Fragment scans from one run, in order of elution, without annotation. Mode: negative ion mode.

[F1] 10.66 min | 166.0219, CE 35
79.956 [0.56], 80.964 [0.04], 121.028 [0.15], 122.032 [1.00], 166.022 [0.07]

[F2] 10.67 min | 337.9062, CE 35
59.974 [0.03], 65.892 [0.03], 216.136 [0.04], 216.147 [0.04], 216.158 [0.06], 216.171 [0.41], 216.186 [0.13], 216.197 [0.05], 222.030 [0.03], 248.973 [1.00], 276.261 [0.03]

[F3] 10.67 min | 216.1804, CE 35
51.433 [0.80], 51.765 [0.70], 52.364 [0.72], 52.584 [0.67], 56.866 [0.85], 58.505 [0.83], 70.206 [0.78], 74.052 [0.89], 74.830 [0.75], 76.606 [0.77], 77.471 [0.77], 160.464 [0.82], 180.574 [0.85], 181.446 [0.88], 209.154 [1.00]

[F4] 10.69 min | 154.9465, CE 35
93.050 [0.01], 105.027 [0.01], 154.946 [1.00]

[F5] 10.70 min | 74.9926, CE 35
50.334 [0.02], 57.673 [0.02], 58.044 [0.01], 59.966 [0.06], 61.775 [0.02], 62.881 [0.01], 63.547 [0.01], 65.386 [0.02], 74.993 [1.00]

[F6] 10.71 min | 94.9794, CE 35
76.969 [1.00], 94.979 [0.47]

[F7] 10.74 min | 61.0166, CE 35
60.992 [1.00]

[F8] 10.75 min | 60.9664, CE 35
60.992 [1.00]

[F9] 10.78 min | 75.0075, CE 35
51.541 [0.16], 52.487 [0.18], 56.489 [0.17], 58.497 [0.16], 59.966 [1.00], 71.455 [0.18]

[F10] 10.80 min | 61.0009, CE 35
60.992 [1.00]

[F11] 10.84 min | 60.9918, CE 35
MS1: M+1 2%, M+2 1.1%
60.992 [1.00]

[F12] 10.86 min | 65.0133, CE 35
55.912 [0.02], 58.511 [0.02], 60.185 [0.02], 62.492 [0.02], 65.013 [1.00]

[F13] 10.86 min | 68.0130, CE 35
50.002 [0.61], 68.013 [1.00]

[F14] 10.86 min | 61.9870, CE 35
61.987 [1.00], 61.995 [0.15]

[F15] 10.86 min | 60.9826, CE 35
60.992 [1.00]

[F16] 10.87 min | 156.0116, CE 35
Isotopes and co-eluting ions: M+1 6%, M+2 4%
78.972 [0.04], 79.980 [0.05], 92.049 [0.69], 156.012 [1.00]

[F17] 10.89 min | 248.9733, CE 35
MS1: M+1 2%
217.712 [0.01], 248.973 [1.00]

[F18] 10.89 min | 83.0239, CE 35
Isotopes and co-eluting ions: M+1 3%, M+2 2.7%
50.033 [0.02], 52.990 [0.02], 68.916 [0.02], 83.024 [1.00]

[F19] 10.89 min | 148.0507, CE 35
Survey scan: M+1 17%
53.334 [0.59], 62.759 [0.51], 66.116 [0.54], 73.335 [0.54], 98.591 [0.62], 107.219 [0.66], 146.286 [0.66], 148.050 [1.00]

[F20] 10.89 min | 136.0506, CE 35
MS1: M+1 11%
105.013 [0.17], 109.941 [1.00], 115.862 [0.17]

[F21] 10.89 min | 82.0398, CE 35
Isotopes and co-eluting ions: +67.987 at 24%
57.929 [0.14], 65.064 [0.19], 65.997 [0.23], 66.008 [0.29], 82.040 [1.00]

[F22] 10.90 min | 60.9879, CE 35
60.967 [0.01], 60.992 [1.00]

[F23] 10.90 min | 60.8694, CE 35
60.967 [0.01], 60.992 [1.00], 61.016 [0.01]

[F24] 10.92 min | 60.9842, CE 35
60.992 [1.00]

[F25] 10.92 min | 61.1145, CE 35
60.992 [1.00]

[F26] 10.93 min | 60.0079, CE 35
59.984 [0.46], 60.008 [1.00]

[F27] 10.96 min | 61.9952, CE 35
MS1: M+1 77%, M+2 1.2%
61.987 [1.00], 61.995 [0.15]

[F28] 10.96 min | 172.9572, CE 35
76.969 [0.03], 132.983 [0.03], 154.946 [1.00], 172.957 [0.12]

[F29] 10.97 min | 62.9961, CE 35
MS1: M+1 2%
62.996 [1.00]

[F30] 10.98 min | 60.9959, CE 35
60.992 [1.00]

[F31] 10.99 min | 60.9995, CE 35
60.992 [1.00]

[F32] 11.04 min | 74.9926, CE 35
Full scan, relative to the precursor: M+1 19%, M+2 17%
51.463 [0.01], 51.626 [0.01], 58.281 [0.01], 59.966 [0.07], 71.069 [0.01], 74.993 [1.00]

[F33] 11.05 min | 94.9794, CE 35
76.969 [1.00], 94.979 [0.45]

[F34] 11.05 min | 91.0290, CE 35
50.002 [0.34], 59.966 [0.12], 64.018 [0.03], 74.990 [1.00], 82.920 [0.03], 91.029 [0.65]

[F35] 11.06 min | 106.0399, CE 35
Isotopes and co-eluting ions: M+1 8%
59.995 [0.01], 64.018 [0.14], 65.013 [0.17], 79.029 [0.01], 81.994 [0.01], 106.040 [1.00]

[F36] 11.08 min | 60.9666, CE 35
60.992 [1.00]

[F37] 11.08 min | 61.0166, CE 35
60.992 [1.00]

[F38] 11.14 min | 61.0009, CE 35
60.992 [1.00]

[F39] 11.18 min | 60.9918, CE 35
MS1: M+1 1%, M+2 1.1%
60.992 [1.00]

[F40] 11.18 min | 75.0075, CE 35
50.568 [0.22], 51.173 [0.21], 51.765 [0.21], 52.469 [0.19], 52.673 [0.19], 52.674 [0.19], 53.076 [0.21], 55.299 [0.21], 56.508 [0.28], 57.850 [0.27], 59.053 [0.22], 59.966 [1.00], 72.396 [0.22]

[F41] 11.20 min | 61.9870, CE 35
61.987 [1.00], 61.995 [0.15]

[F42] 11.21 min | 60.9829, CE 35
60.992 [1.00]

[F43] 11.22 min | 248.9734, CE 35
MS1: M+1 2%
248.973 [1.00]

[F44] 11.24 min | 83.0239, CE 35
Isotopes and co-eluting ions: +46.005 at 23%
70.762 [0.02], 71.562 [0.02], 79.318 [0.02], 83.024 [1.00]

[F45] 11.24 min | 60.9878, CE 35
60.992 [1.00]

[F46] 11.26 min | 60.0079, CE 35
59.984 [0.34], 60.008 [1.00]

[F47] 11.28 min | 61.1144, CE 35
60.992 [1.00]

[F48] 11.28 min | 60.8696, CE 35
60.992 [1.00]

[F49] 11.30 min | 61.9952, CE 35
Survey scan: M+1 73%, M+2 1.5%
61.987 [1.00], 61.995 [0.17]

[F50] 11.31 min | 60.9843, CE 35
60.992 [1.00]

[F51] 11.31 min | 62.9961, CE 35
62.996 [1.00]

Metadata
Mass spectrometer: Thermo Scientific Q Exactive
Sample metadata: run type: pooled QC; ms instrument: QE HF Orbitrap; lc column type: HILIC; has internal standards: FALSE; dilution factor: 1; material: Suspended Marine Particulate Matter
Data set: Glycine betaine uptake and metabolism in marine microbial communities
